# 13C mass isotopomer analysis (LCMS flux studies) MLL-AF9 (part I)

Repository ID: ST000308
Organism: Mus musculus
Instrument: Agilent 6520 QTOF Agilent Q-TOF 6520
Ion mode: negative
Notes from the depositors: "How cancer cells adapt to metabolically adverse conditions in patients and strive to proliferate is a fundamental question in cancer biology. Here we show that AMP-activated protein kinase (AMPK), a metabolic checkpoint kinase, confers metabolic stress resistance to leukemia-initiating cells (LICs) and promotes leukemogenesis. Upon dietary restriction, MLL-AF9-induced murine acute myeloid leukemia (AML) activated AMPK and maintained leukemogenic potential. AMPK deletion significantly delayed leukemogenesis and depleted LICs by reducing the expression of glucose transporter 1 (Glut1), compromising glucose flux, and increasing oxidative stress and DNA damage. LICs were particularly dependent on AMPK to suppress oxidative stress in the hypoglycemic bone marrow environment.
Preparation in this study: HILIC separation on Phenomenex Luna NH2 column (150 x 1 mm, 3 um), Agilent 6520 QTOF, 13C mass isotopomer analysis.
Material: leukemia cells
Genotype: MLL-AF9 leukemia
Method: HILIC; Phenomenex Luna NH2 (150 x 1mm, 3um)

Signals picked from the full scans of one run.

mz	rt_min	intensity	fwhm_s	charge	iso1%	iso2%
299.024	11.67	1.1e4	9	1	13	7
669.457	11.69	7.3e3	11	1	43	-
308.097	11.87	5.3e4	8	1	16	23
195.050	11.95	2.6e4	9	1	9	3
290.087	11.97	4.4e4	8	1	13	3
326.063	11.99	1.7e4	8	-	-	-
287.051	12.27	3.5e4	9	1	16	-
111.019	12.27	1.6e4	9	1	9	-
283.068	12.27	9.2e3	9	1	24	-
267.071	12.30	1.1e4	8	-	-	-
193.034	12.35	1.2e4	8	1	8	17
794.547	12.47	9.4e3	160	-	-	-
167.020	12.50	5.8e4	7	1	6	-
333.059	12.60	1.5e4	8	1	13	-
173.103	12.65	5.1e4	49	1	9	-
131.082	12.67	1.1e4	48	1	9	-
287.048	12.79	4.8e4	6	1	11	-
189.988	12.79	1.2e4	8	-	-	-
114.019	12.79	9.9e3	8	-	-	-
154.011	12.79	7.1e3	8	-	-	-
132.030	12.80	3.6e5	8	1	5	3
115.003	12.80	2.2e4	8	1	6	5
88.040	12.80	9.0e3	8	1	7	-
301.065	12.84	3.9e4	6	1	11	9
323.047	12.85	6.4e3	7	-	-	-
146.045	12.92	1.2e6	12	1	6	5
128.035	12.92	1.6e5	12	1	8	5
315.080	12.92	1.0e5	10	1	13	10
102.056	12.92	1.3e4	12	1	9	-
331.053	12.92	7.7e3	10	1	15	16
168.027	12.94	3.1e4	14	1	8	5
337.061	12.94	2.3e4	11	1	16	11
359.043	12.94	9.6e3	11	1	12	-
204.003	12.95	3.4e4	15	-	-	-
206.002	12.95	1.3e4	15	-	-	-
225.985	13.04	7.2e3	15	-	-	-
574.496	13.12	1.0e4	49	1	41	44
441.131	13.19	2.1e4	70	-	-	-
540.052	13.24	4.9e4	9	1	22	8
720.059	13.24	9.4e3	10	1	27	43
662.100	13.24	9.2e3	9	1	29	11
523.075	13.29	3.8e4	8	1	18	35
545.057	13.29	9.9e3	9	1	19	-
487.098	13.29	8.4e3	9	1	15	-
428.025	13.29	6.8e3	9	1	16	-
473.082	13.30	9.3e3	9	1	18	-
247.040	13.40	9.3e3	70	-	-	-
443.129	13.42	1.0e4	68	1	32	-
442.133	13.42	7.3e3	69	-	-	-
903.463	13.54	1.6e4	20	2	92	-
519.108	13.54	9.9e3	57	-	-	-
378.132	13.62	8.2e3	8	1	18	-
325.031	13.64	7.0e3	67	-	-	-
904.468	13.65	1.1e4	26	2	58	-
258.920	13.80	1.3e4	68	-	-	-
616.234	13.82	1.2e4	124	-	-	-
634.245	13.85	7.8e3	113	-	-	-
208.933	13.90	9.2e3	65	-	-	-
232.923	13.92	1.2e4	66	-	-	-
249.050	13.97	1.4e4	16	-	-	-
467.276	13.97	7.5e3	20	1	32	-
445.052	14.00	6.5e4	7	1	15	3
289.114	14.02	6.8e4	7	1	12	-
271.103	14.02	8.6e3	8	-	-	-
409.235	14.02	8.4e3	11	1	26	14
311.096	14.02	7.9e3	8	1	15	-
258.037	14.04	1.1e4	7	1	10	-
171.006	14.05	6.3e3	7	-	-	-
272.055	14.07	1.3e4	6	-	-	-
242.078	14.09	8.7e3	24	-	-	-
395.255	14.12	2.4e4	9	1	21	10
168.042	14.14	5.7e4	13	1	6	-
218.034	14.14	1.5e4	13	1	9	36
431.227	14.15	6.2e3	6	-	-	-
824.380	14.24	1.1e5	8	1	41	12
984.465	14.24	1.6e4	8	1	51	19
854.389	14.27	1.7e4	8	1	43	13
128.034	14.27	1.5e4	18	-	-	-
796.226	14.29	9.6e3	10	1	35	21
306.075	14.30	1.9e6	16	1	12	6
288.065	14.30	1.1e4	17	1	20	-
344.031	14.30	8.8e3	18	1	17	-
210.087	14.30	6.5e3	17	-	-	-
272.088	14.32	7.8e4	17	1	13	-
635.141	14.32	3.5e4	11	1	26	15
143.045	14.32	2.0e4	16	1	8	-
228.097	14.32	1.1e4	19	1	13	-
260.087	14.32	8.3e3	15	-	-	-
177.032	14.32	6.7e3	17	1	11	-
328.057	14.34	6.2e4	18	1	13	7
309.078	14.34	1.5e4	12	1	16	-
254.077	14.34	1.0e4	17	-	-	-
160.006	14.34	6.7e3	15	1	9	-
353.047	14.35	3.4e4	7	-	-	-
660.131	14.35	7.3e3	7	1	30	20
354.051	14.37	1.4e4	19	-	-	-
567.294	14.37	6.5e3	8	1	44	13
615.261	14.42	8.4e3	8	-	-	-
454.110	14.45	2.3e4	11	1	26	14
140.011	14.47	1.2e4	13	-	-	-
259.129	14.49	1.1e4	7	-	-	-
274.087	14.49	9.4e3	16	-	-	-
318.075	14.52	3.5e4	16	-	-	-
229.133	14.52	1.3e4	9	-	-	-
245.113	14.54	3.6e4	8	-	-	-
293.113	14.55	1.3e4	8	1	17	-
231.097	14.59	2.6e4	6	1	13	-
217.084	14.60	1.1e4	6	-	-	-
279.098	14.60	8.1e3	7	1	15	-
203.067	14.62	1.6e4	5	-	-	-
171.040	14.62	1.1e4	5	-	-	-
257.077	14.64	1.7e4	7	-	-	-
275.089	14.65	8.5e3	6	-	-	-
247.092	14.65	8.3e3	7	-	-	-
231.062	14.67	3.2e4	5	-	-	-
243.062	14.67	2.0e4	6	-	-	-
260.088	14.67	6.6e3	12	-	-	-
188.055	14.69	6.4e4	7	-	-	-
261.072	14.69	2.1e4	6	1	12	-
189.055	14.69	1.2e4	8	-	-	-
144.066	14.69	7.6e3	7	-	-	-
218.066	14.70	1.0e5	7	1	11	4
233.076	14.70	1.4e4	6	1	13	-
187.096	14.72	2.4e4	8	-	-	-
174.040	14.74	2.0e5	6	1	9	2
130.050	14.74	4.4e4	6	-	-	-
161.045	14.74	2.4e4	6	1	7	-
204.050	14.75	1.4e4	6	-	-	-
145.051	14.77	6.3e3	5	-	-	-
147.029	14.79	1.4e5	6	-	-	-
129.019	14.79	4.7e4	6	-	-	-
251.003	14.79	1.2e4	5	-	-	-
112.040	14.79	7.8e3	7	1	11	-
303.054	14.79	6.4e3	5	-	-	-
117.018	14.85	4.2e4	10	1	7	-
241.144	14.85	7.2e3	10	-	-	-
115.003	14.92	1.6e5	14	1	6	-
71.014	14.92	2.8e4	15	1	5	-
289.019	14.92	1.1e4	6	-	-	-
133.013	14.94	5.4e5	14	1	5	4
275.021	14.94	2.2e5	10	1	10	7
308.991	14.94	6.8e4	9	1	16	13
274.024	14.94	4.8e4	11	-	-	-
174.970	14.94	8.2e3	10	1	11	12
159.010	14.94	6.4e3	10	-	-	-
386.968	14.95	1.8e4	10	1	20	17
322.042	14.97	7.8e3	9	-	-	-
613.138	14.99	5.3e4	8	1	27	14
572.078	15.02	8.6e3	8	1	26	9
235.991	15.04	8.8e3	17	-	-	-
236.987	15.05	3.4e4	20	1	12	8
314.964	15.05	8.4e3	13	-	-	-
85.029	15.09	1.3e4	10	1	7	-
129.019	15.10	4.7e4	10	1	6	2
315.049	15.10	6.3e3	8	-	-	-
378.096	15.12	1.5e4	9	1	18	10
628.055	15.17	5.1e4	7	1	23	13
563.068	15.17	1.2e4	8	1	28	-
606.074	15.19	1.1e6	7	1	20	11
610.086	15.19	3.0e4	7	1	26	18
302.533	15.19	1.3e4	9	1	14	3
684.050	15.19	1.0e4	7	-	-	-
384.982	15.19	8.7e3	9	-	-	-
710.047	15.19	6.9e3	8	1	28	19
784.148	15.20	1.0e4	9	1	36	10
535.036	15.22	1.4e4	8	1	19	13
587.029	15.24	1.3e4	8	1	23	-
589.035	15.24	1.2e4	9	1	24	22
323.030	15.24	8.1e3	10	1	12	-
565.047	15.25	2.8e5	8	1	20	-
567.054	15.25	2.5e5	8	1	19	20
171.064	15.25	9.2e3	5	-	-	-
323.027	15.25	8.9e3	7	1	11	-
171.006	15.29	3.7e4	9	1	7	29
174.938	15.29	2.2e4	8	-	-	-
326.977	15.30	1.1e4	7	-	-	-
96.967	15.30	7.8e3	9	-	-	-
664.117	15.30	6.4e3	9	1	33	9
382.099	15.32	1.2e4	10	1	23	-
300.048	15.32	1.1e4	19	1	13	22
252.914	15.32	6.8e3	10	-	-	-
386.999	15.32	6.6e3	6	-	-	-
356.990	15.32	6.4e3	7	-	-	-
229.011	15.34	5.7e4	8	1	8	6
425.079	15.34	1.2e4	9	1	22	-
319.042	15.34	7.7e3	8	-	-	-
289.032	15.35	2.6e4	9	1	19	14
288.949	15.37	3.9e4	7	1	16	-
198.954	15.37	1.1e4	7	1	12	-
287.953	15.37	9.1e3	7	-	-	-
259.021	15.39	3.8e4	12	1	11	-
261.029	15.40	2.3e4	11	1	8	-
275.088	15.42	7.4e3	10	1	16	-
322.044	15.45	1.0e5	7	-	-	-
1079.528	15.45	6.5e3	9	2	123	-
373.099	15.47	1.1e5	8	1	17	3
121.029	15.49	8.2e3	8	1	11	-
646.081	15.49	7.0e3	6	-	-	-
165.019	15.49	6.2e3	7	-	-	-
697.135	15.50	7.5e3	7	1	31	10
323.029	15.52	3.1e5	9	1	13	5
647.064	15.52	2.3e4	7	1	28	13
380.987	15.52	1.1e4	8	-	-	-
401.005	15.54	2.3e4	8	1	22	12
478.983	15.54	8.3e3	8	1	26	16
382.991	15.54	8.0e3	9	1	23	-
670.091	15.55	4.3e4	7	1	30	11
211.002	15.55	6.2e3	4	-	-	-
424.032	15.59	2.2e4	9	1	21	10
112.937	15.59	6.3e3	8	-	-	-
134.047	15.59	6.3e3	11	-	-	-
346.055	15.60	6.3e5	10	1	13	3
693.118	15.60	6.7e4	7	1	28	10
715.099	15.60	1.3e4	8	1	25	11
502.009	15.60	7.3e3	9	1	25	20
653.137	15.60	6.3e3	9	1	29	18
404.013	15.62	2.8e4	10	1	15	50
236.023	15.67	3.8e4	7	-	-	-
266.033	15.69	1.6e4	10	1	12	-
441.131	15.74	7.7e3	20	-	-	-
458.181	15.74	6.6e3	7	1	32	-
250.038	15.75	6.5e4	8	1	12	7
232.923	15.75	9.9e3	23	-	-	-
129.018	15.77	1.3e4	8	1	7	-
588.073	15.79	1.1e4	8	1	26	20
208.933	15.80	7.2e3	20	-	-	-
258.920	15.82	1.6e4	27	1	19	15
810.733	15.82	6.6e3	9	3	124	-
606.075	15.84	1.2e4	8	1	27	28
604.067	15.84	8.5e3	8	1	31	-
305.067	15.89	1.9e4	9	2	22	-
633.125	15.89	1.9e4	9	1	29	17
611.144	15.90	2.0e5	9	1	26	14
272.089	15.90	6.5e3	10	1	10	-
312.891	16.00	1.1e4	22	-	-	-
558.063	16.04	1.3e4	39	1	24	-
252.922	16.04	1.3e4	13	-	-	-
156.934	16.05	6.6e3	24	-	-	-
294.880	16.05	6.5e3	22	-	-	-
96.969	16.07	6.4e3	21	-	-	-
174.946	16.09	5.0e4	25	-	-	-
314.886	16.09	2.7e4	17	-	-	-
134.893	16.09	2.2e4	14	-	-	-
374.845	16.09	1.3e4	15	1	18	25
198.917	16.09	9.0e3	21	-	-	-
434.816	16.09	8.4e3	14	-	-	-
176.935	16.10	2.2e4	17	-	-	-
254.912	16.10	2.0e4	16	1	6	-
194.944	16.10	1.9e4	17	-	-	-
334.878	16.10	1.0e4	16	-	-	-
136.891	16.10	8.1e3	12	-	-	-
194.904	16.10	6.9e3	13	-	-	-
394.845	16.10	6.8e3	13	1	12	20
236.902	16.12	2.9e4	16	-	-	-
296.869	16.12	1.9e4	16	-	-	-
234.913	16.14	2.8e4	25	-	-	-
216.927	16.14	2.0e4	20	-	-	-
356.841	16.15	6.9e3	12	-	-	-
991.289	16.25	9.5e3	9	1	37	-
991.489	16.27	1.3e4	8	1	14	-
991.688	16.27	1.2e4	8	-	-	-
991.890	16.27	8.8e3	9	-	-	-
992.090	16.27	6.6e3	8	-	-	-
275.088	16.32	7.1e3	9	1	16	-
261.071	16.35	1.8e4	9	1	12	-
229.045	16.35	1.4e4	9	1	14	-
458.060	16.35	8.4e3	8	1	21	-
379.048	16.37	7.8e4	8	2	26	-
247.055	16.37	3.0e4	8	1	12	-
300.039	16.37	1.3e4	8	1	9	8
317.099	16.37	8.2e3	8	-	-	-
771.283	16.40	1.5e4	9	1	43	11
303.083	16.44	2.0e4	8	1	17	-
289.067	16.45	5.4e4	7	1	12	6
362.050	16.47	1.2e5	8	1	15	5
271.057	16.47	3.1e4	8	-	-	-
372.970	16.57	2.4e4	15	-	-	-
411.077	16.60	1.0e4	12	1	29	24
191.019	16.62	3.8e5	10	1	8	15
294.993	16.62	1.2e5	13	1	16	20
111.008	16.62	3.5e4	11	-	-	-
293.996	16.62	2.8e4	12	-	-	-
129.019	16.62	1.5e4	11	1	12	10
147.029	16.62	7.2e3	10	1	13	9
112.012	16.62	7.0e3	9	-	-	-
347.039	16.64	3.6e4	8	1	20	18
173.007	16.64	9.4e3	10	1	7	-
204.033	16.72	3.3e4	9	1	22	6
248.023	16.72	2.4e4	9	-	-	-
126.055	16.72	1.7e4	8	1	9	-
82.066	16.72	9.3e3	8	1	7	-
170.044	16.72	6.3e3	8	-	-	-
422.086	16.77	6.8e3	9	1	25	-
621.035	16.80	6.8e3	10	1	25	-
451.305	16.87	1.3e4	11	1	29	10
579.026	16.90	4.8e4	8	1	21	21
479.300	16.97	1.3e4	12	1	30	9
437.289	16.99	7.1e3	16	1	32	7
742.067	17.00	1.3e4	8	1	27	7
196.975	17.10	9.3e3	8	-	-	-
402.009	17.32	5.1e4	8	-	-	-
440.948	17.50	1.3e4	10	1	15	13
402.993	17.52	1.2e5	10	1	15	5
424.975	17.52	6.6e3	11	-	-	-
465.284	17.54	9.9e3	11	1	30	-
426.022	17.60	4.8e5	9	1	13	4
448.003	17.60	1.8e4	11	1	15	5
503.998	17.60	1.3e4	9	1	27	-
853.050	17.60	1.3e4	7	1	27	12
463.977	17.62	4.0e4	10	1	15	12
499.954	17.62	1.3e4	11	1	20	45
346.055	17.62	1.1e4	10	-	-	-
483.979	17.62	9.0e3	11	1	18	49
521.936	17.62	6.6e3	11	1	18	46
537.909	17.64	7.8e3	11	-	-	-
462.065	18.24	2.9e4	10	1	20	9
500.021	18.24	1.3e4	10	1	22	16
230.528	18.24	7.0e3	9	2	23	-
338.987	18.30	1.5e4	10	1	12	-
376.942	18.30	6.9e3	10	1	10	-
442.015	18.37	1.8e4	10	1	18	5
481.976	18.44	1.2e4	10	-	-	-
520.916	18.57	1.5e4	13	1	17	16
527.967	18.57	1.1e4	14	1	21	9
482.960	18.59	3.4e4	13	1	14	7
581.899	18.59	1.2e4	15	1	17	23
505.987	18.60	1.5e5	13	1	14	5
543.943	18.60	6.2e4	13	1	16	12
426.021	18.60	2.4e4	14	1	14	6
617.875	18.60	7.4e3	15	1	23	55
565.927	18.60	6.8e3	14	1	22	-
247.040	19.19	6.5e3	251	-	-	-
312.907	20.37	6.6e3	99	-	-	-
996.011	21.19	1.3e4	4	1	26	-
805.985	21.19	8.3e3	4	1	16	-
276.931	22.09	6.9e3	107	-	-	-
260.919	22.32	8.3e3	356	-	-	-
980.016	22.45	2.6e4	11	1	20	5
996.011	22.45	1.4e4	4	1	24	-
805.987	22.45	6.9e3	5	1	14	-
119.036	22.45	6.6e3	5	-	-	-
314.905	22.49	6.9e3	332	-	-	-
208.935	22.77	6.9e3	10	-	-	-
257.924	22.84	1.5e4	357	-	-	-
380.904	23.02	6.6e3	291	-	-	-
259.920	23.05	1.1e4	367	-	-	-
330.918	23.10	1.4e4	383	-	-	-
276.931	23.10	7.8e3	253	-	-	-
258.921	23.19	5.9e4	377	-	-	-
312.907	23.29	1.4e4	350	-	-	-
332.915	23.65	6.9e3	364	-	-	-
336.898	26.17	1.3e4	302	-	-	-
232.924	26.30	2.1e4	350	-	-	-
208.934	26.32	8.4e3	394	-	-	-
136.936	26.34	8.8e3	321	-	-	-
172.957	26.37	4.0e4	394	-	-	-
154.947	26.44	2.6e4	355	-	-	-
293.174	26.59	6.5e3	7	1	19	-
235.180	26.74	2.9e4	8	-	-	-
236.178	26.74	6.5e3	13	-	-	-
271.153	26.75	1.4e4	9	-	-	-
514.671	26.77	1.3e4	8	2	47	-
1030.354	26.77	8.5e3	8	1	44	22
271.100	26.85	4.5e4	10	1	19	7
211.078	26.85	4.3e4	11	1	18	6
93.034	26.85	2.4e4	11	1	8	-
325.033	26.85	1.9e4	15	1	21	39
289.056	26.85	1.2e4	14	1	22	12
59.014	26.87	2.7e4	11	-	-	-
563.115	26.87	6.5e3	8	1	40	51
265.147	26.89	7.1e3	7	1	20	-
297.152	26.92	7.5e3	7	-	-	-
399.051	26.94	2.7e4	15	1	29	47
311.167	26.97	1.5e4	7	1	21	8
255.232	27.02	2.3e4	9	1	17	-
325.183	27.04	1.1e4	8	1	24	12
285.097	27.07	1.6e5	9	1	24	10
345.116	27.07	3.4e4	8	1	28	-
321.074	27.07	2.4e4	9	1	23	42
459.018	27.09	1.3e4	14	1	34	-
461.022	27.10	7.3e3	11	1	34	-
473.070	27.12	1.3e4	12	1	36	53
339.199	27.12	6.9e3	8	1	25	-
519.109	27.22	2.9e5	17	1	36	48
283.263	27.24	7.4e3	13	1	23	-
383.065	27.25	2.6e4	10	1	25	74
533.037	27.34	1.2e4	15	1	42	65
547.096	27.34	6.5e3	15	1	40	42
359.116	27.37	4.6e4	10	1	30	15
395.092	27.37	1.7e4	12	1	29	49
957.510	27.37	1.5e4	15	2	107	-
223.027	27.37	7.2e3	11	1	23	14
579.076	27.44	6.8e4	15	1	41	54
543.099	27.44	2.3e4	14	1	46	39
619.432	27.44	7.1e3	47	-	-	-
441.131	27.45	1.9e6	18	1	32	44
405.155	27.45	6.5e5	11	1	31	11
465.174	27.45	2.7e5	12	1	32	13
445.129	27.45	7.6e4	18	1	21	4
599.230	27.45	2.7e4	9	1	48	25
